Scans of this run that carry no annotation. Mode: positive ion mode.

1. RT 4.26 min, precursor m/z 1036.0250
very strong at m/z 943.986.
medium at m/z 115.035 352.886 377.848 444.994 452.880 515.119 526.521 532.901 674.761 683.392 820.704 824.849 944.133 944.617 944.989 946.014 955.747.
weak at m/z 949.445.

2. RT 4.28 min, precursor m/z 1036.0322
very strong at m/z 943.992.
strong at m/z 944.995.
medium at m/z 115.039 526.495 572.529 610.750 619.860 724.868 945.984.
weak at m/z 87.951 131.002 520.227 715.132 923.026 944.367.

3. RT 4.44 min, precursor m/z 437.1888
very strong at m/z 437.192.
medium at m/z 115.040 233.869 290.335 308.966 315.228 328.208 343.940 375.210 383.467 421.363.
weak at m/z 211.896 303.764 323.204.

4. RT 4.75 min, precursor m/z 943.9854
very strong at m/z 943.992.
weak at m/z 359.939 542.010 827.852 929.974 931.644.

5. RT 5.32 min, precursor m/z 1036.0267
very strong at m/z 943.992.
strong at m/z 944.993.
medium at m/z 115.037 135.016 158.968 215.217 222.873 316.923 526.507 544.650 626.897 763.854 938.937 943.822 945.995 946.998.

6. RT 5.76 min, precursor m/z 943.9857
very strong at m/z 943.996.
medium at m/z 589.870 647.171 909.902.
weak at m/z 365.873 438.936 579.829 634.204 636.928 671.956 815.841 862.225 865.618 874.754.

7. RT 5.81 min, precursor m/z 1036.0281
very strong at m/z 943.988.
medium at m/z 104.950 115.037 115.057 158.971 189.047 433.059 462.803 559.888 917.880 942.581 944.986 946.013 973.692.
weak at m/z 944.179.

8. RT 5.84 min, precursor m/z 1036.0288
very strong at m/z 943.996.
medium at m/z 115.037 315.005 487.145 502.842 523.765 627.893 667.140 679.821 941.585 942.458 944.986 945.997 949.793.
weak at m/z 521.917.

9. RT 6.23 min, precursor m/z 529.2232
very strong at m/z 529.229.
medium at m/z 121.062 121.102 142.148 162.105 163.027 173.135 222.143 234.036 242.138 257.182 262.910 282.075 318.096 318.125 367.008 392.263 461.200 462.191 471.138 526.488.
weak at m/z 105.074 129.065 187.940 213.163 236.029 237.177 314.084.

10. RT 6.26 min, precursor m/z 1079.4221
very strong at m/z 551.208.
strong at m/z 552.210 569.217.
medium at m/z 570.223 571.207 1079.414.
weak at m/z 247.851 311.929 319.991 362.784 397.884 438.897 442.893 490.758 506.674 511.538 522.736 550.354 550.644 550.887 552.308 553.226 560.034 569.323 570.088 592.230 853.817 996.776.

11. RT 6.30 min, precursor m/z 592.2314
very strong at m/z 551.210.
strong at m/z 552.214 569.222.
medium at m/z 570.222.
weak at m/z 529.228 530.230 553.216 571.223.

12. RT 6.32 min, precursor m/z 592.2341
very strong at m/z 551.210.
strong at m/z 552.213 569.219.
medium at m/z 553.215 570.224.
weak at m/z 529.226 530.230.

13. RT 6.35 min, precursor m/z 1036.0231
very strong at m/z 943.986.
medium at m/z 115.035 116.043 122.056 158.963 244.905 397.027 399.179 555.812 557.728 560.858 585.719 628.836 944.993 946.017 947.019 948.774 971.941.

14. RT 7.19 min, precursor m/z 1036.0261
very strong at m/z 943.999.
strong at m/z 115.035 944.979.
medium at m/z 392.744 493.946 495.846 601.831 633.902 728.629 860.366 863.744 922.021 945.984 946.063.

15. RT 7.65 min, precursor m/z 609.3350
very strong at m/z 609.338.
weak at m/z 210.112 243.965 270.323 326.943 353.870 355.088 406.041 414.859 450.773 462.957 465.556 472.816 477.210 518.866 535.790 544.323 544.631 592.628 593.185 607.317.

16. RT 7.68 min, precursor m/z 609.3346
very strong at m/z 609.339.
weak at m/z 132.013 177.113 218.750 253.955 352.303 371.955 377.917 402.926 404.050 440.358 441.533 450.676 469.127 475.035 513.160 517.751 524.973 541.319 548.004 560.651 576.780 579.829 601.843 604.138 605.998 606.424 607.170.

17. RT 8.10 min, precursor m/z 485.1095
very strong at m/z 485.112.
medium at m/z 140.959 171.993 201.074 226.962 245.017 359.207 374.100 379.009 385.875 399.207 421.367 453.214 482.282 483.299.

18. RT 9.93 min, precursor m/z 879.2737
very strong at m/z 471.104.
strong at m/z 472.110 473.100.
medium at m/z 116.067 172.117 173.123 268.018 274.093 288.036 294.939 311.920 336.845 338.854 362.932 374.231 374.886 404.914 414.665 430.899 454.211 471.186 473.495 474.100 475.100 476.102 502.886 744.308 876.666.

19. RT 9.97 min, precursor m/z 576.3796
very strong at m/z 576.382.
medium at m/z 115.038 115.964 133.087 221.135 226.947 301.207 306.890 371.091 391.025 428.258 437.247 438.230 442.867 465.255 507.790 508.310 508.925 529.982 532.349 539.056 553.974 565.392 566.884 573.795 573.904 574.167 574.390.

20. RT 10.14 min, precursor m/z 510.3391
very strong at m/z 510.341.
medium at m/z 211.096 241.132 306.901 329.249 461.031 471.816 499.858.
weak at m/z 166.093 177.144 320.183 336.261 378.745 381.286 392.652 397.229 443.303 453.793 467.804 468.226 471.285 477.375 500.123 504.061 507.440 507.871 508.567.

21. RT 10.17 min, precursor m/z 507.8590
very strong at m/z 210.120 218.921 254.021 276.149 344.198 371.167 375.194 402.295 481.266 483.999 496.879 499.349 500.345 501.336 504.794.

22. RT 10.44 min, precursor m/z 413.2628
very strong at m/z 413.266.
strong at m/z 411.310.
medium at m/z 177.036 184.083 189.008 240.011 243.943 250.206 280.212 296.879 301.148 306.907 355.155 381.325 383.212 393.362 410.278 411.355.

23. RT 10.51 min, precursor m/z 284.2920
very strong at m/z 284.295.
medium at m/z 62.084 97.101 112.113 132.070 134.998 149.020 176.173 207.133 211.166 215.889 222.920 230.082 266.280 267.287 282.275.

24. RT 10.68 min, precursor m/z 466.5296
very strong at m/z 466.535.
medium at m/z 397.235 464.778.
weak at m/z 133.089 135.004 152.120 158.955 175.951 226.957 242.282 252.042 289.257 315.191 329.239 360.697 370.255 385.167 427.307 430.295 430.782 433.041 463.303 464.426.

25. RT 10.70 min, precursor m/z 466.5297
very strong at m/z 466.533.
medium at m/z 86.024 180.217 214.248 242.282 243.930 270.326 272.983 313.177 329.252 348.376 383.092.
weak at m/z 158.968 226.950 270.976 281.694 294.941 305.132 336.863 337.192 343.058 408.985 428.143 430.911 451.461 462.277 463.389.

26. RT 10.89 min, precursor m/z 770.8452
very strong at m/z 226.951.
strong at m/z 158.964 362.926 430.916 498.898 566.892.
medium at m/z 148.853 173.120 200.868 202.994 227.955 228.953 294.936 294.957 296.903 364.936 492.160 499.913 501.860 584.389 601.898 634.875 635.861 636.871 655.953 702.893 723.575 733.318.

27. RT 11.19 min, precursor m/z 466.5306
very strong at m/z 466.533.
medium at m/z 226.952 242.283.
weak at m/z 105.857 159.968 196.176 206.895 243.284 243.939 278.283 294.934 326.892 331.134 398.984 421.341 422.952 426.201 463.033 463.310 463.770 464.298.

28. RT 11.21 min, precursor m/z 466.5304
very strong at m/z 466.535.
medium at m/z 242.289.
weak at m/z 129.985 205.204 226.955 227.955 260.954 263.132 263.869 264.882 264.937 271.321 281.022 290.239 329.123 329.253 362.397 399.210 423.919 424.346 427.167 431.270 435.226 458.389 463.295 464.181 464.701 464.971.

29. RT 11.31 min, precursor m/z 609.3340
very strong at m/z 609.341.
medium at m/z 135.004 179.113 200.952 221.076 226.953 235.136 263.129 268.947 268.973 270.981 283.259 310.327 337.104 339.158 369.892 401.935 404.926 406.959 437.189 479.844 499.357 540.888 553.519 607.061 607.252 607.321 607.551.

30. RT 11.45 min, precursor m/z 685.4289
very strong at m/z 685.433.
weak at m/z 129.983 222.136 226.953 227.127 247.885 259.157 263.110 283.266 329.250 344.896 346.002 357.954 482.201 548.305 570.985 577.275 604.743 607.232 618.812 631.778 640.442 646.536 670.474 676.735 682.422 683.433 683.561.

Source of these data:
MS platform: maXis
Study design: A reference library of FDA-approved and NIH clinical collection drugs dissolved in DMSO was analysed by LC-MS/MS to build spectral library entries. Each run holds pooled compounds from plate wells, so there is no biological comparison.
Preparation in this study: Compounds in DMSO at 10 mM, pooled from plate wells, analysed by LC-MS/MS on a maXis qTOF.
Run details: extract: DMSO; material: pooled drug library compounds in DMSO; run type: standard
Dataset: FDA(Selleckchemicals) NIHcollectionIandII
Repository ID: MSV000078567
